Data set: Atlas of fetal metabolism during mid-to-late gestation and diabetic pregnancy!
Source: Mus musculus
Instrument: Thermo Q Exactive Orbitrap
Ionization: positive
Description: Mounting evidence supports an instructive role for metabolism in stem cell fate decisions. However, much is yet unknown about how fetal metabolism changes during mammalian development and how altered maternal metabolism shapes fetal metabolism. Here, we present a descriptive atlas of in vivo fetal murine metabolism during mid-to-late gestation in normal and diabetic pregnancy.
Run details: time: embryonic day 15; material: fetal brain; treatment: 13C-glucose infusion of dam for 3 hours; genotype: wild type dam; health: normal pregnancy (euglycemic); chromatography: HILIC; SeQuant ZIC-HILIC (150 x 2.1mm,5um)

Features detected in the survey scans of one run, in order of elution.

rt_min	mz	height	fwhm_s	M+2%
9.65	176.037	3.2e4	13	-
9.65	212.066	3.1e4	47	-
9.65	178.054	2.5e4	13	-
9.65	78.881	2.4e4	28	-
9.65	78.897	2.0e4	44	-
9.65	157.028	1.8e4	25	-
9.65	136.056	1.6e4	13	-
9.65	78.913	1.6e4	31	-
9.65	426.990	1.4e4	22	-
9.65	186.112	1.3e4	51	-
9.70	225.015	1.9e5	16	-
9.70	212.086	1.9e5	94	-
9.70	709.646	1.5e5	44	-
9.70	212.105	1.5e5	25	-
9.70	281.073	1.4e5	16	-
9.70	280.069	1.4e5	19	-
9.70	319.112	1.3e5	16	-
9.70	212.129	1.2e5	101	-
9.70	256.165	1.2e5	596	-
9.70	284.083	9.4e4	16	-
9.70	264.046	8.1e4	22	-
9.70	768.030	7.2e4	16	34
9.70	228.195	6.6e4	581	-
9.70	226.018	6.4e4	16	-
9.70	282.076	6.3e4	19	-
9.70	244.029	5.9e4	19	-
9.70	252.143	5.8e4	649	-
9.70	267.056	5.4e4	19	-
9.70	97.992	5.3e4	38	-
9.70	228.025	4.3e4	16	-
9.70	227.022	3.9e4	19	-
9.70	750.067	3.7e4	28	-
9.70	790.000	3.5e4	16	-
9.70	283.079	3.3e4	16	-
9.70	993.904	3.0e4	54	-
9.70	484.275	2.9e4	19	-
9.70	127.039	2.6e4	19	-
9.70	207.005	2.6e4	16	-
9.70	249.046	2.3e4	13	-
9.70	772.040	2.3e4	19	-
9.70	266.053	2.2e4	13	-
9.70	184.102	2.0e4	19	-
9.70	513.018	2.0e4	19	-
9.70	590.986	1.8e4	19	-
9.70	195.977	1.6e4	16	-
9.70	681.210	1.5e4	28	-
9.70	226.107	1.4e4	28	-
9.70	198.123	1.1e4	28	-
9.75	277.102	9.5e4	16	-
9.75	827.920	9.0e4	51	-
9.75	283.018	6.6e4	25	-
9.75	257.148	4.0e4	256	-
9.75	262.138	3.8e4	25	-
9.75	462.193	3.7e4	16	-
9.75	212.072	3.7e4	22	-
9.75	245.033	3.5e4	22	-
9.75	221.149	3.1e4	35	-
9.75	145.097	3.0e4	41	-
9.75	284.022	2.7e4	19	-
9.75	320.108	2.4e4	19	-
9.75	417.160	2.3e4	19	-
9.75	231.036	2.2e4	13	-
9.75	285.024	1.6e4	13	-
9.75	503.102	1.6e4	12	-
9.81	290.145	9.0e4	19	-
9.81	551.951	6.7e4	35	-
9.81	993.704	5.1e4	25	-
9.81	383.216	5.0e4	341	-
9.81	386.231	3.5e4	25	-
9.81	744.081	3.4e4	19	-
9.81	719.089	1.9e4	35	-
9.86	212.062	1.2e5	101	-
9.86	304.160	1.1e5	22	-
9.86	276.155	1.1e5	29	-
9.86	828.755	3.4e4	54	-
9.86	622.194	2.7e4	22	-
9.86	711.078	2.5e4	28	-
9.86	649.929	2.0e4	31	-
9.86	99.055	1.5e4	94	-
9.86	183.101	1.2e4	184	-
9.86	206.102	1.1e4	150	-
9.86	115.095	1.1e4	22	-
9.86	167.106	1.1e4	177	-
9.86	623.317	1.1e4	19	-
9.86	158.096	1.1e4	160	-
9.91	812.091	1.0e5	16	-
9.91	424.155	9.6e4	16	-
9.91	828.421	9.3e4	51	-
9.91	305.115	6.5e4	19	-
9.91	834.063	6.4e4	16	-
9.91	265.055	4.3e4	29	-
9.91	212.124	4.3e4	16	-
9.91	993.505	4.1e4	54	-
9.91	241.081	2.9e4	13	-
9.91	246.133	2.7e4	281	-
9.91	305.026	1.8e4	13	-
9.91	332.184	1.8e4	112	-
9.91	166.046	1.2e4	25	-
9.91	645.129	1.2e4	13	-
9.91	195.065	1.1e4	32	-
